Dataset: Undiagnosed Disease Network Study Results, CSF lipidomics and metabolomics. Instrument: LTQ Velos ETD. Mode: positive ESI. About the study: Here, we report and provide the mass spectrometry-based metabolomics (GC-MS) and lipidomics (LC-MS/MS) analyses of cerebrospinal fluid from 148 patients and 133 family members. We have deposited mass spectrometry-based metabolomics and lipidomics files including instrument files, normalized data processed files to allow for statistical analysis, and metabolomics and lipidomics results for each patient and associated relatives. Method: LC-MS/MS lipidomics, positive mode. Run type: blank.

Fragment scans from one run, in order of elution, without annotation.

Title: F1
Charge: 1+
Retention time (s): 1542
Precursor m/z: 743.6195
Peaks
(725.601,100%)
(725.001,38%)
(713.372,39%)
(701.510,25%)
(683.538,25%)
(491.261,35%)
(489.235,32%)
(479.304,21%)
(473.222,97%)
(461.256,44%)
END

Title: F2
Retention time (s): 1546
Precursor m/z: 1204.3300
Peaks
(505.032,28%)
(504.020,28%)
(503.023,43%)
(431.059,40%)
(430.034,52%)
(429.029,100%)
(356.107,30%)
(355.009,78%)
(341.004,34%)
(281.014,56%)
END

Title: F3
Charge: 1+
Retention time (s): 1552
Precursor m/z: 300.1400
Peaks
(283.185,100%)
(282.227,39%)
(264.237,24%)
(258.211,13%)
(249.180,10%)
(241.884,21%)
(240.975,24%)
(239.996,28%)
(211.049,19%)
(114.049,21%)
END

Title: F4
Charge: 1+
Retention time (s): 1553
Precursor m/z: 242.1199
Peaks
(225.109,29%)
(224.042,67%)
(223.012,9%)
(206.002,13%)
(197.073,7%)
(196.129,26%)
(184.078,10%)
(182.987,19%)
(181.964,100%)
(169.097,10%)
END

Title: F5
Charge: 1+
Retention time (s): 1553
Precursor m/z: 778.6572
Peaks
(701.773,12%)
(667.888,12%)
(271.050,17%)
(255.053,18%)
(253.039,24%)
(239.058,57%)
(237.043,100%)
(225.005,12%)
(221.048,69%)
(209.011,18%)
END

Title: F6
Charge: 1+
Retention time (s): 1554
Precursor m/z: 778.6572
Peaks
(762.343,2%)
(761.507,22%)
(760.543,11%)
(743.441,100%)
(731.428,5%)
END

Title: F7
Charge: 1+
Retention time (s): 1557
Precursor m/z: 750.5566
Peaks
(720.772,69%)
(607.377,90%)
(600.899,83%)
(585.681,75%)
(551.338,76%)
(469.203,74%)
(360.341,67%)
(285.185,69%)
(284.908,75%)
(184.102,100%)
END

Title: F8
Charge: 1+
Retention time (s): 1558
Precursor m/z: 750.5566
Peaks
(733.639,83%)
(732.527,100%)
(723.541,38%)
(715.508,81%)
(714.589,35%)
(692.390,39%)
(690.449,76%)
(687.354,27%)
(665.372,49%)
(507.565,35%)
END

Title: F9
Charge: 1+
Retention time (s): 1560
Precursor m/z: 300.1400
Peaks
(300.144,100%)
(290.777,14%)
(283.051,73%)
(282.148,28%)
(265.282,9%)
(241.167,11%)
(221.218,21%)
(157.956,9%)
(143.112,11%)
(99.008,10%)
END

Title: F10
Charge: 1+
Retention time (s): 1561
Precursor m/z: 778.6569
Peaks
(497.398,13%)
(357.154,11%)
(271.046,15%)
(255.053,18%)
(253.038,40%)
(239.058,56%)
(237.043,100%)
(225.005,13%)
(221.048,87%)
(209.012,26%)
END

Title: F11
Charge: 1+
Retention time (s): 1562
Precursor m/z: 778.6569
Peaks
(762.512,2%)
(761.516,20%)
(760.718,11%)
(743.460,100%)
(731.435,6%)
END

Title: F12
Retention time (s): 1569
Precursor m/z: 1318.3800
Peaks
(1300.815,64%)
(1300.025,100%)
(1282.307,19%)
(1260.135,16%)
(1259.073,19%)
(1258.273,27%)
(1257.495,24%)
(1233.613,22%)
(1232.810,24%)
(1009.985,16%)
END

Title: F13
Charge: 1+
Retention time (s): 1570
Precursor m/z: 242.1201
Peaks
(225.048,40%)
(224.120,98%)
(206.202,12%)
(199.999,26%)
(195.974,24%)
(183.964,15%)
(183.002,28%)
(181.988,100%)
(169.170,12%)
(98.036,14%)
END

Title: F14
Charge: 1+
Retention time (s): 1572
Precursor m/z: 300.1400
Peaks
(283.215,60%)
(282.098,100%)
(271.173,40%)
(254.301,39%)
(245.112,25%)
(240.188,76%)
(227.052,30%)
(168.010,35%)
(147.025,21%)
(141.069,44%)
END

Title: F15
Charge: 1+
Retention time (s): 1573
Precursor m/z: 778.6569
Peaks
(507.433,16%)
(271.048,22%)
(255.052,27%)
(253.037,48%)
(239.058,53%)
(237.043,100%)
(225.006,18%)
(221.048,81%)
(209.012,26%)
(109.101,14%)
END

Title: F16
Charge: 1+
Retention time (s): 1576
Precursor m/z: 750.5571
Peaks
(733.604,69%)
(732.537,100%)
(731.671,22%)
(715.672,86%)
(692.439,29%)
(691.583,22%)
(690.501,24%)
(687.626,34%)
(665.449,36%)
(663.466,52%)
END

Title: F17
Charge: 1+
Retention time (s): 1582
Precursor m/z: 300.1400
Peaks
(283.201,94%)
(282.260,100%)
(266.300,18%)
(258.105,27%)
(243.171,19%)
(236.182,48%)
(207.946,25%)
(198.920,24%)
(114.026,31%)
(100.107,43%)
END

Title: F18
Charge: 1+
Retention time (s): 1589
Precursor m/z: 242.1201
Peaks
(225.165,50%)
(224.015,92%)
(206.234,15%)
(199.947,24%)
(196.149,25%)
(184.109,24%)
(182.970,20%)
(182.048,100%)
(169.097,25%)
(168.013,9%)
END

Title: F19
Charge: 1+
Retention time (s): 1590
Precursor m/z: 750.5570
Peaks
(741.625,16%)
(733.570,23%)
(732.632,100%)
(731.845,26%)
(715.644,17%)
(715.021,24%)
(692.478,26%)
(690.596,26%)
(663.517,26%)
(466.295,15%)
END

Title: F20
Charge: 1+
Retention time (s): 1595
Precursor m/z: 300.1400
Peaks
(283.203,100%)
(282.129,45%)
(254.093,22%)
(241.240,47%)
(240.132,64%)
(212.217,42%)
(210.114,23%)
(171.130,28%)
(168.136,26%)
(109.037,22%)
END

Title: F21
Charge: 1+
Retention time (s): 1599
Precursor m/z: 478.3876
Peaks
(461.260,85%)
(460.293,100%)
(443.246,25%)
(420.417,21%)
(419.248,39%)
(418.477,33%)
(405.279,22%)
(391.283,20%)
(347.193,22%)
(343.093,30%)
END

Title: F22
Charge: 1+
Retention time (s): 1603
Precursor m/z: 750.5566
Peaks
(741.139,22%)
(733.603,49%)
(732.632,100%)
(731.966,25%)
(715.498,29%)
(692.479,37%)
(690.667,34%)
(689.772,28%)
(663.447,39%)
(562.422,21%)
END

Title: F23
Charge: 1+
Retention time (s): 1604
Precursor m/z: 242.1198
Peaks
(224.989,31%)
(224.013,100%)
(207.137,14%)
(200.016,20%)
(196.087,26%)
(184.126,14%)
(182.964,17%)
(181.934,82%)
(169.047,21%)
(98.027,17%)
END

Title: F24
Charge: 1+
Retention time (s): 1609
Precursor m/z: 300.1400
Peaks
(283.076,65%)
(282.255,100%)
(264.168,15%)
(244.111,17%)
(241.272,43%)
(240.054,13%)
(167.938,24%)
(138.907,13%)
(113.900,22%)
(72.052,15%)
END

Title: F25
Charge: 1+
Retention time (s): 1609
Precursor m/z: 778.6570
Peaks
(491.335,11%)
(271.049,23%)
(255.054,16%)
(253.038,47%)
(239.058,63%)
(237.043,100%)
(225.007,18%)
(221.048,80%)
(209.011,13%)
(193.016,14%)
END

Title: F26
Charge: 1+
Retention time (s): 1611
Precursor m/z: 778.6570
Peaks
(762.214,2%)
(761.510,21%)
(760.621,12%)
(743.469,100%)
(731.437,7%)
END

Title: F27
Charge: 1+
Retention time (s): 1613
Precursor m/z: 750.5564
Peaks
(733.511,49%)
(732.740,100%)
(731.964,28%)
(715.590,44%)
(714.642,30%)
(692.395,27%)
(690.480,52%)
(687.703,22%)
(663.296,41%)
(479.376,22%)
END

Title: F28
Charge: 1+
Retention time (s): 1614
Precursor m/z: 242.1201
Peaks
(225.130,38%)
(224.111,100%)
(214.146,14%)
(207.095,13%)
(199.987,24%)
(196.167,16%)
(184.217,15%)
(182.037,82%)
(169.129,17%)
(140.158,12%)
END

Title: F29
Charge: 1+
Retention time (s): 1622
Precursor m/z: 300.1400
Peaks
(283.155,100%)
(282.240,67%)
(265.275,16%)
(253.255,6%)
(207.058,9%)
(182.174,6%)
(167.129,6%)
(148.049,17%)
(138.992,17%)
(98.905,11%)
END

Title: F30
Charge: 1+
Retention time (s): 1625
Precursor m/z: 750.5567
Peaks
(733.740,39%)
(732.758,100%)
(731.655,30%)
(715.580,37%)
(692.438,17%)
(690.512,40%)
(689.646,17%)
(687.644,20%)
(665.053,20%)
(663.592,20%)
END

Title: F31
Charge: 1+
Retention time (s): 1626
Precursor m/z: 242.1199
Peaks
(225.104,38%)
(224.112,100%)
(223.225,14%)
(207.109,12%)
(206.175,13%)
(199.906,30%)
(196.180,22%)
(183.010,18%)
(181.958,98%)
(169.109,26%)
END

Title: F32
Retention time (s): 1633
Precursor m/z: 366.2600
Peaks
(348.326,66%)
(348.220,100%)
(330.203,45%)
(225.933,35%)
(149.133,36%)
(110.857,28%)
(95.086,50%)
(91.050,32%)
END

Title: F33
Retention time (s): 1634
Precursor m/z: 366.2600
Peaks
(349.208,64%)
(348.267,100%)
(320.383,11%)
(308.276,15%)
(307.066,19%)
(306.193,43%)
(281.184,15%)
(279.146,15%)
(278.252,14%)
(265.159,11%)
END

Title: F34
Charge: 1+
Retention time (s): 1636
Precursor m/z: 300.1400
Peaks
(283.180,54%)
(282.259,100%)
(273.167,34%)
(266.307,14%)
(227.235,28%)
(226.138,12%)
(225.172,10%)
(212.228,10%)
(167.126,16%)
(123.122,11%)
END

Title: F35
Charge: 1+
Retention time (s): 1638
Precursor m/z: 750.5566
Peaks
(733.508,51%)
(732.658,100%)
(731.933,42%)
(715.428,30%)
(714.206,27%)
(692.308,27%)
(691.518,23%)
(690.542,22%)
(665.315,30%)
(663.390,40%)
END

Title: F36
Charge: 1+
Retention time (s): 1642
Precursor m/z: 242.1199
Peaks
(225.131,48%)
(224.087,100%)
(200.138,37%)
(198.221,19%)
(196.071,25%)
(184.067,23%)
(183.096,19%)
(181.983,91%)
(168.982,37%)
(98.068,24%)
END

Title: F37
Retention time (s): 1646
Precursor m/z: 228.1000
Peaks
(211.204,50%)
(210.092,100%)
(193.227,16%)
(192.211,38%)
(187.021,22%)
(186.180,17%)
(175.157,20%)
(170.097,24%)
(169.091,27%)
(168.105,17%)
END

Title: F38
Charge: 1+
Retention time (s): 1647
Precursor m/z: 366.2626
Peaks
(348.322,38%)
(348.212,100%)
(330.207,80%)
(320.299,57%)
(284.295,50%)
(183.828,27%)
(122.945,30%)
(121.101,44%)
(95.111,32%)
(93.069,29%)
END

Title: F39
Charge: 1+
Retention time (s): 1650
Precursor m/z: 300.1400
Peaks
(283.241,100%)
(260.104,14%)
(254.126,37%)
(241.085,28%)
(237.139,15%)
(232.244,22%)
(231.165,20%)
(227.076,15%)
(213.938,15%)
(121.076,15%)
END

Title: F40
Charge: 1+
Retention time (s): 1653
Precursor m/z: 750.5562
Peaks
(750.555,90%)
(733.304,17%)
(732.523,100%)
(715.492,11%)
(714.637,6%)
(692.405,8%)
(691.439,6%)
(690.488,11%)
(665.427,8%)
(663.246,22%)
END

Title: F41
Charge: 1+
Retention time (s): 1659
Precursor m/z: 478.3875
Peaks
(461.266,62%)
(460.189,100%)
(420.250,15%)
(419.243,30%)
(418.189,30%)
(405.226,18%)
(404.284,13%)
(349.138,22%)
(347.170,15%)
(343.158,14%)
END

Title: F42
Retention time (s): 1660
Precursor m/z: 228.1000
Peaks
(211.235,88%)
(210.121,100%)
(187.064,24%)
(186.200,17%)
(182.070,34%)
(175.161,19%)
(170.103,81%)
(169.030,38%)
(167.992,60%)
(114.066,22%)
END

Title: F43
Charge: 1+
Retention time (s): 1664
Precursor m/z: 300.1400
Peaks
(283.296,32%)
(282.231,100%)
(265.280,50%)
(264.231,38%)
(244.732,31%)
(201.001,39%)
(146.955,21%)
(139.070,27%)
(114.103,62%)
(111.094,24%)
END

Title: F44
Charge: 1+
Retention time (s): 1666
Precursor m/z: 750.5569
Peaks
(733.632,25%)
(732.612,100%)
(731.578,15%)
(714.649,12%)
(692.488,11%)
(690.397,22%)
(676.326,13%)
(665.278,12%)
(663.464,20%)
(618.347,11%)
END

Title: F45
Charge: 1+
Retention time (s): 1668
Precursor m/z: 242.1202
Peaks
(225.136,38%)
(224.087,100%)
(206.118,8%)
(200.062,23%)
(196.156,13%)
(184.047,16%)
(182.977,20%)
(181.955,92%)
(169.107,22%)
(98.048,23%)
END

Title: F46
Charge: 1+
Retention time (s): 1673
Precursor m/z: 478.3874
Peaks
(461.267,61%)
(460.264,100%)
(443.210,18%)
(419.151,38%)
(418.075,60%)
(415.091,14%)
(405.186,21%)
(349.175,25%)
(347.150,16%)
(343.015,35%)
END

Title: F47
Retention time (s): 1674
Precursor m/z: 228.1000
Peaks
(211.138,100%)
(210.059,64%)
(192.211,48%)
(187.051,19%)
(186.161,29%)
(182.186,41%)
(175.218,16%)
(170.167,36%)
(169.090,31%)
(168.089,50%)
END

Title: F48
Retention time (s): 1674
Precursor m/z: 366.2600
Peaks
(349.345,40%)
(348.326,47%)
(348.213,100%)
(258.195,30%)
(246.267,41%)
(213.913,30%)
(190.227,41%)
(113.059,37%)
(109.101,40%)
(106.975,36%)
END

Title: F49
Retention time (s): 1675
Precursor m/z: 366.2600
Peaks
(349.190,66%)
(348.219,100%)
(331.226,14%)
(330.260,12%)
(306.114,43%)
(292.182,11%)
(279.128,19%)
(278.080,14%)
(265.066,15%)
(208.101,12%)
END

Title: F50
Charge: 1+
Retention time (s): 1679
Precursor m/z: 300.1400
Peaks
(283.119,100%)
(282.181,23%)
(265.186,12%)
(258.212,16%)
(245.262,12%)
(240.075,56%)
(229.275,23%)
(195.182,23%)
(168.028,28%)
(98.086,15%)
END

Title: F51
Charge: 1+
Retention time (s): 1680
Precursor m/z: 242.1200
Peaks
(225.077,52%)
(224.160,100%)
(207.133,11%)
(206.159,14%)
(199.970,24%)
(196.153,21%)
(182.976,30%)
(181.960,82%)
(168.963,47%)
(98.078,15%)
END

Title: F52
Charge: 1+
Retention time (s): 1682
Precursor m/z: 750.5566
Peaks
(741.264,23%)
(733.647,28%)
(732.643,100%)
(732.017,68%)
(715.686,35%)
(714.581,24%)
(692.225,49%)
(690.573,85%)
(664.803,33%)
(663.549,34%)
END

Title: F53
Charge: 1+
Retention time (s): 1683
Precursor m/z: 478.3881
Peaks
(478.393,32%)
(461.293,85%)
(460.317,100%)
(442.359,22%)
(419.266,31%)
(418.179,40%)
(417.348,19%)
(391.462,21%)
(349.171,30%)
(343.178,35%)
END

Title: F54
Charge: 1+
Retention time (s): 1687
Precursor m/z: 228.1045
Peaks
(211.197,64%)
(210.125,100%)
(193.115,28%)
(192.190,35%)
(187.021,15%)
(186.074,38%)
(182.136,25%)
(175.166,15%)
(170.000,32%)
(167.997,22%)
END

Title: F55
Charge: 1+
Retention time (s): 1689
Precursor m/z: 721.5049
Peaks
(704.445,37%)
(703.522,100%)
(702.664,44%)
(663.431,29%)
(661.601,50%)
(660.977,23%)
(636.390,17%)
(595.201,63%)
(477.367,16%)
(387.214,17%)
END

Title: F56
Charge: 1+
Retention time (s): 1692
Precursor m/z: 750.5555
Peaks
(733.629,41%)
(732.726,100%)
(731.645,17%)
(715.511,35%)
(692.334,31%)
(690.529,29%)
(687.393,19%)
(665.182,20%)
(663.362,37%)
(614.292,18%)
END

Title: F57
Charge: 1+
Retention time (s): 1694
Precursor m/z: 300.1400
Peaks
(283.145,100%)
(282.030,26%)
(272.284,12%)
(264.962,17%)
(242.123,24%)
(240.113,80%)
(237.179,25%)
(180.985,12%)
(114.085,17%)
(98.030,26%)
END

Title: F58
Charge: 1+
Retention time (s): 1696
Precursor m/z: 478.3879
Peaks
(461.300,75%)
(460.348,100%)
(420.201,21%)
(419.180,31%)
(418.380,33%)
(405.248,25%)
(391.276,25%)
(349.209,37%)
(347.084,27%)
(343.091,46%)
END

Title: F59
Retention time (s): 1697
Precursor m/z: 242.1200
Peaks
(225.058,72%)
(224.048,91%)
(206.168,23%)
(200.157,31%)
(196.013,15%)
(184.028,15%)
(183.070,12%)
(181.991,100%)
(169.129,37%)
(127.980,15%)
END

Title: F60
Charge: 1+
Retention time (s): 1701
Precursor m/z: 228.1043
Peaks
(211.084,81%)
(210.124,100%)
(193.131,35%)
(192.229,32%)
(187.065,26%)
(186.195,19%)
(182.180,22%)
(170.144,38%)
(169.154,30%)
(168.102,25%)
END
